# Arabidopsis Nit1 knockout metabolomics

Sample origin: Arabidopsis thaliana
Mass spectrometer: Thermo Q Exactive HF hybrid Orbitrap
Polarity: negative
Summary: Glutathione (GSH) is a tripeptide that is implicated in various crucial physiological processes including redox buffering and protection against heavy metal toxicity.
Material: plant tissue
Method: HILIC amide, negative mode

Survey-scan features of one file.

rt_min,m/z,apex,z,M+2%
8.71,219.0983,6.8e5,-,-
8.71,145.5623,5.4e5,-,-
8.71,146.5300,4.8e5,-,-
8.71,365.1058,4.8e5,-,-
8.71,146.0796,4.4e5,-,-
8.71,75.0075,4.4e5,-,-
8.71,223.0610,3.7e5,-,-
8.71,272.0655,3.3e5,-,-
8.71,192.0588,3.2e5,-,-
8.71,419.0473,2.7e5,-,-
8.71,181.9839,2.5e5,-,-
8.72,242.0517,9.3e5,-,-
8.72,132.9865,7.1e5,-,-
8.72,117.0182,4.7e5,-,-
8.72,232.9316,3.6e5,-,-
8.73,218.0667,6.6e5,-,-
8.73,286.9742,4.8e5,-,-
8.73,215.0323,4.8e5,-,-
8.73,219.0507,4.3e5,-,-
8.73,295.0670,3.4e5,-,-
8.73,367.0520,2.6e5,-,-
8.73,207.0291,2.2e5,-,-
8.73,488.1627,3.1e6,1,-
8.73,129.0183,2.3e6,-,-
8.73,158.0450,1.8e6,-,-
8.73,207.0506,1.7e6,-,-
8.73,202.0352,1.4e6,-,-
8.73,87.0075,1.4e6,-,-
8.73,96.0442,1.3e6,-,-
8.73,175.0241,1.1e6,-,-
8.73,221.0300,1.1e6,-,-
8.73,235.0458,8.2e5,-,-
8.73,251.0408,7.4e5,-,-
8.73,248.0776,6.5e5,-,-
8.73,161.0447,5.7e5,-,-
8.73,233.0302,5.3e5,-,-
8.73,85.0282,5.2e5,-,-
8.73,145.0134,5.1e5,-,-
8.73,142.0136,4.1e5,-,-
8.73,173.0084,3.5e5,-,-
8.73,275.0410,3.1e5,-,-
8.73,132.0291,3.1e5,-,-
8.73,326.0605,3.0e5,-,-
8.73,261.0731,2.6e5,-,-
8.73,191.9967,2.4e5,-,-
8.73,341.1091,2.2e5,-,-
8.74,556.1655,2.1e6,1,-
8.74,221.0664,1.2e6,-,-
8.74,389.1447,1.2e6,-,-
8.74,101.0232,8.8e5,-,-
8.74,383.0841,6.5e5,-,-
8.74,111.0076,6.4e5,-,-
8.74,604.1743,5.4e5,-,-
8.74,286.1048,4.4e5,-,-
8.74,265.0566,4.3e5,-,-
8.74,451.0868,3.5e5,-,-
8.74,514.1681,3.4e5,-,-
8.74,217.0827,3.0e5,-,-
8.74,119.0338,2.6e5,-,-
8.74,103.0025,2.6e5,-,-
8.74,241.0467,2.6e5,-,-
8.74,229.9370,2.3e5,-,-
8.74,321.0638,2.3e5,-,-
8.74,331.0723,2.2e5,-,-
8.75,477.1132,9.6e5,-,-
8.75,429.1047,4.9e5,-,-
8.76,299.0263,5.8e5,-,-
8.77,231.0233,8.9e5,1,-
8.77,146.9649,8.6e5,-,-
8.77,525.1215,2.2e5,-,-
8.78,182.9962,2.8e5,-,-
8.79,188.0558,4.8e5,-,-
8.79,133.0084,3.5e5,-,-
8.80,267.0724,1.7e6,1,1
8.80,347.0348,3.8e5,1,-
8.80,416.1415,2.9e5,-,-
8.80,254.0154,3.3e5,-,-
8.80,382.1107,2.4e5,1,-
8.81,332.0837,2.6e6,1,3
8.81,163.0603,8.3e5,-,-
8.81,370.1105,8.2e5,1,-
8.81,102.0549,4.4e5,-,-
8.82,269.0880,4.3e5,1,-
8.83,135.0288,3.9e6,1,-
8.83,131.0452,1.3e6,-,-
8.83,341.1091,5.4e5,1,-
8.83,133.0495,3.6e5,-,-
8.83,353.1204,2.3e5,-,-
8.83,149.0445,2.5e6,1,-
8.83,91.0024,2.0e6,-,-
8.83,163.0603,1.3e6,1,-
8.83,104.0341,8.5e5,1,-
8.83,112.9845,6.7e5,-,-
8.83,326.1318,3.5e5,1,-
8.83,129.9747,2.2e5,-,-
8.84,228.0359,2.9e5,-,-
8.84,448.2237,2.9e5,-,-
8.84,196.0094,2.7e5,-,-
8.84,358.1584,2.4e5,-,-
8.85,480.0933,8.5e5,1,-
